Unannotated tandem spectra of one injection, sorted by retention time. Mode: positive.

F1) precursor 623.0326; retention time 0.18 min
291.955 48
384.988 50
415.977 47
475.996 36
477.982 100
540.007 72
558.015 44
559.011 28
623.025 60

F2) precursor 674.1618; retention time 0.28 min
191.016 15
209.983 13
244.052 62
261.038 17
332.044 22
504.081 16
546.147 23
629.158 20
657.154 15
674.167 100

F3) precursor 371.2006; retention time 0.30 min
118.075 66
140.053 17
164.908 15
167.098 11
184.960 15
194.108 19
195.092 100
196.096 14
254.134 81
255.137 18

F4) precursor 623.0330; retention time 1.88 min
185.051 36
309.056 35
395.959 55
431.006 39
464.072 35
477.978 65
479.034 34
540.012 59
558.013 71
623.039 100

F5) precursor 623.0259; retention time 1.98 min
231.098 55
243.097 41
247.931 41
413.973 63
454.953 43
457.976 47
458.009 46
477.983 53
539.997 100
558.020 84

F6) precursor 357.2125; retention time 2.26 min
129.102 15
130.048 37
141.100 14
147.075 50
148.082 17
185.091 14
213.017 14
221.000 14
227.098 27
244.127 100

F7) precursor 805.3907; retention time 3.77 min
227.099 9
244.126 12
279.118 15
360.193 12
376.164 12
385.698 9
471.281 10
527.281 100
528.287 24
805.393 9

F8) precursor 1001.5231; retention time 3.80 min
215.143 18
421.167 16
541.283 14
581.363 34
582.371 34
617.294 24
730.373 27
787.398 33
788.389 13
1001.525 100

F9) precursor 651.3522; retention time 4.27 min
201.124 21
213.091 10
230.113 100
231.116 15
300.192 32
337.225 11
365.217 20
594.327 38
595.325 19
609.336 19

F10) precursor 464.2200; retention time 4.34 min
209.119 31
250.141 26
260.142 21
284.191 21
333.655 24
407.674 100
408.178 32
408.678 23
409.177 25
464.218 42

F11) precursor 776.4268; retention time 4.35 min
244.130 18
245.112 100
246.115 18
583.327 22
584.327 11
626.358 15
627.361 10
707.400 17
725.417 53
726.420 32

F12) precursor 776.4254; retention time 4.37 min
148.060 18
229.158 21
245.113 91
246.117 36
331.162 17
486.244 17
583.316 34
708.427 24
725.423 100
726.419 21

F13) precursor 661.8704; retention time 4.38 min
148.058 19
199.107 13
230.115 15
244.126 17
245.113 100
246.117 23
342.185 15
397.249 11
496.311 14
583.325 17

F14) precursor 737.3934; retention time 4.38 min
229.155 17
230.112 70
245.113 100
296.205 19
395.259 21
409.212 37
474.270 20
603.826 18
727.893 17
737.404 21

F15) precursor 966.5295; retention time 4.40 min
360.192 100
361.193 30
409.207 4
459.258 5
508.277 12
607.344 9
608.348 7

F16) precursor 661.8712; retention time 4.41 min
156.985 20
211.095 20
229.158 44
245.115 100
339.183 20
360.191 27
383.227 29
384.233 20
439.212 21
441.256 23

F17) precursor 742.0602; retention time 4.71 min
151.005 16
200.139 100
228.131 36
229.137 21
230.157 32
361.188 16
403.746 17
465.976 21
475.221 16
517.305 17

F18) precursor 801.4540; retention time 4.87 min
116.067 13
124.087 20
229.154 14
330.193 11
360.191 100
361.190 26
362.192 12
395.042 15
459.266 14
516.815 15

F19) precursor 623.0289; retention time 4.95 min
116.073 48
188.993 43
200.139 42
211.139 93
273.187 45
301.125 77
326.210 100
487.179 52
540.008 67
558.026 81

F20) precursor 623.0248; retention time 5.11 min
115.045 70
145.048 86
171.063 72
226.157 87
254.098 84
260.045 100
275.093 72
420.432 71
469.195 71
542.421 71

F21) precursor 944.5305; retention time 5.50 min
189.165 22
201.163 22
217.190 20
247.199 19
309.107 19
406.345 19
423.359 31
424.361 20
441.371 100
442.373 52

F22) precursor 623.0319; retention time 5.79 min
89.075 61
301.163 64
316.028 79
373.125 60
395.160 63
396.018 62
455.986 69
540.008 100
549.262 64
620.435 74

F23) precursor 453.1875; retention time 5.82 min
95.087 10
130.026 9
197.093 10
201.093 9
226.109 10
245.118 10
269.063 13
303.122 10
308.064 10
453.188 100

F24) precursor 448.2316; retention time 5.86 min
105.070 21
107.092 13
133.065 100
134.070 14
135.006 16
149.031 16
217.946 16
297.165 13
331.060 13
369.101 14

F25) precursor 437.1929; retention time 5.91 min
84.047 16
107.084 17
124.111 17
144.078 17
226.971 16
244.954 20
303.113 17
315.157 18
343.143 28
437.194 100

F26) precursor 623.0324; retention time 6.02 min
253.180 46
351.953 42
413.259 44
413.904 44
427.925 49
433.139 44
528.164 44
565.152 44
621.407 42
623.035 100

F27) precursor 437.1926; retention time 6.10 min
134.065 6
149.009 5
263.235 5
277.093 6
282.277 5
289.044 5
303.120 10
345.151 5
431.972 5
437.193 100

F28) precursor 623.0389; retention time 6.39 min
136.061 66
137.144 60
194.121 57
251.992 62
313.138 63
393.967 66
457.085 61
459.033 63
539.983 100
540.011 78

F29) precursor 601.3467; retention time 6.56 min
207.102 9
246.995 9
262.036 9
286.949 8
320.187 8
323.100 10
323.158 100
324.160 31
437.085 9
448.236 9

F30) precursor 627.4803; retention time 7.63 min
113.060 7
191.117 7
206.917 8
211.807 7
232.112 7
323.254 11
324.218 9
325.233 100
326.238 34
625.319 10

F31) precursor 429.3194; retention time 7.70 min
121.104 8
225.067 9
324.329 13
327.079 8
331.194 8
345.234 8
355.209 9
356.045 8
359.196 8
429.317 100

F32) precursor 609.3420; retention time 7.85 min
123.083 10
123.114 9
301.146 11
310.158 9
311.266 10
329.110 8
374.833 8
388.836 8
413.216 9
609.340 100

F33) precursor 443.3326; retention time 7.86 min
84.087 13
205.072 17
226.136 21
228.137 11
245.140 12
355.310 12
438.200 11
441.298 13
441.343 11
443.329 100

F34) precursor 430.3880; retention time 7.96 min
83.100 12
138.907 10
235.755 11
274.085 9
311.297 100
312.263 8
312.302 17
358.244 9
371.160 10
373.237 8

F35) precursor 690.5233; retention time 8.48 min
313.272 92
353.270 58
354.272 100
355.277 75
356.270 52
359.244 48
360.745 53
549.486 47
551.492 68
690.522 54

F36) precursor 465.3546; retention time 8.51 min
86.100 5
102.090 9
109.099 5
135.933 5
311.294 8
323.959 5
353.227 7
368.347 11
368.419 5
465.355 100

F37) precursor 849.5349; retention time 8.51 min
184.072 11
291.154 8
353.271 19
465.351 9
467.213 6
519.261 100
520.268 31
520.319 6
521.267 6
846.621 9

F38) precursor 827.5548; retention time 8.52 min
193.087 11
334.858 10
337.841 12
353.266 48
354.273 11
457.017 12
497.281 100
497.364 10
498.279 21
499.280 12

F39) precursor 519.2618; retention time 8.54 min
177.085 12
178.089 13
188.108 16
227.136 15
353.264 20
406.207 15
478.987 12
516.362 13
517.369 19
519.263 100

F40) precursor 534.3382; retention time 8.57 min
81.072 11
278.169 10
300.106 10
308.119 11
363.167 11
422.216 14
423.219 13
478.274 16
497.274 15
534.344 100

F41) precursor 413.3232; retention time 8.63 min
91.058 13
105.071 12
123.112 12
149.060 13
172.063 13
197.096 13
291.154 12
343.808 12
396.295 12
413.326 100

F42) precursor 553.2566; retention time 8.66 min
89.060 16
117.067 15
161.099 13
266.143 17
299.163 13
306.862 15
315.174 14
354.333 14
551.362 21
553.257 100

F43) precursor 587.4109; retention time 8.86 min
176.852 13
216.141 21
244.133 12
262.143 20
280.153 22
358.194 14
421.253 22
528.316 12
530.346 12
587.415 100

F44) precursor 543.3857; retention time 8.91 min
87.048 16
95.089 8
143.816 7
179.104 8
204.067 7
287.144 10
288.149 6
421.372 7
494.424 6
543.385 100

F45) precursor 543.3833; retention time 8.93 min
135.081 12
188.918 12
195.102 14
228.738 12
256.257 17
299.272 13
311.288 14
413.264 12
541.374 12
543.384 100

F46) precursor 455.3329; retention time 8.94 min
107.085 10
157.082 12
179.066 10
179.144 9
181.043 9
301.159 12
332.120 9
335.214 11
432.199 11
455.332 100

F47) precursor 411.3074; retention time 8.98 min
147.129 12
149.070 11
167.067 12
228.099 12
229.982 11
236.161 11
244.292 11
247.105 11
338.286 15
411.306 100

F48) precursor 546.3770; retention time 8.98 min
83.089 16
151.084 15
258.154 16
322.128 33
325.116 18
364.186 19
367.258 17
434.252 40
489.334 18
546.375 100

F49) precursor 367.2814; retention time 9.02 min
85.106 40
95.087 82
116.054 34
183.117 44
184.184 72
313.095 36
324.329 100
350.378 38
365.283 33
367.282 53

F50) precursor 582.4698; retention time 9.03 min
235.132 24
294.150 17
311.293 51
325.214 22
368.351 100
369.352 39
381.275 18
421.255 45
422.261 31
582.469 18

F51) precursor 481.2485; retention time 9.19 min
105.073 9
134.090 8
137.130 8
177.091 10
235.056 8
275.086 12
383.293 9
425.187 11
426.184 17
481.249 100

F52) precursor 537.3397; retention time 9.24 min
177.051 16
195.067 17
209.162 16
211.064 18
213.072 18
219.101 26
268.121 16
366.261 20
535.322 21
537.341 100

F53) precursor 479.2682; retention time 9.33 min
171.061 7
221.101 11
241.139 8
259.238 8
296.305 8
327.353 8
353.317 10
476.389 8
477.348 7
479.266 100

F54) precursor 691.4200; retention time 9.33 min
85.102 10
332.161 14
337.203 10
505.331 10
551.499 11
552.506 11
687.443 16
688.453 11
689.440 11
691.415 100

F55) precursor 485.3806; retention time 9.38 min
105.067 12
121.100 9
220.218 9
339.183 11
343.128 13
440.130 11
459.391 9
482.408 11
483.431 9
485.383 100

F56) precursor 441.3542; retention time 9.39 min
203.156 10
215.123 10
229.154 14
241.204 13
305.756 10
311.297 12
399.239 11
437.224 12
438.494 14
441.353 100

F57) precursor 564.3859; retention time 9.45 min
258.132 22
267.276 16
281.287 17
297.161 16
370.260 19
452.253 25
482.375 46
504.366 26
562.317 18
564.383 100

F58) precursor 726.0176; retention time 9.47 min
117.090 5
175.134 6
233.175 6
241.070 6
663.459 5
664.451 5
685.435 100
686.438 60
687.439 13
688.449 5

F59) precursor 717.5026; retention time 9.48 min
175.133 51
186.123 77
233.178 73
244.165 47
334.200 37
575.502 70
577.518 100
578.523 63
579.523 68
663.447 41

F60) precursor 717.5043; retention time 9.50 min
180.181 40
206.140 38
215.148 36
233.176 48
244.168 36
291.217 48
563.357 43
577.517 100
579.532 47
580.536 43

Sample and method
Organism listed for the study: Homo sapiens
MS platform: maXis
Preparation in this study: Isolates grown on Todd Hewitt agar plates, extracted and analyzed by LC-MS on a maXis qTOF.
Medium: Todd Hewitt agar
Material: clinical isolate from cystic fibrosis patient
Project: CF Strains Todd Hewitt Agar
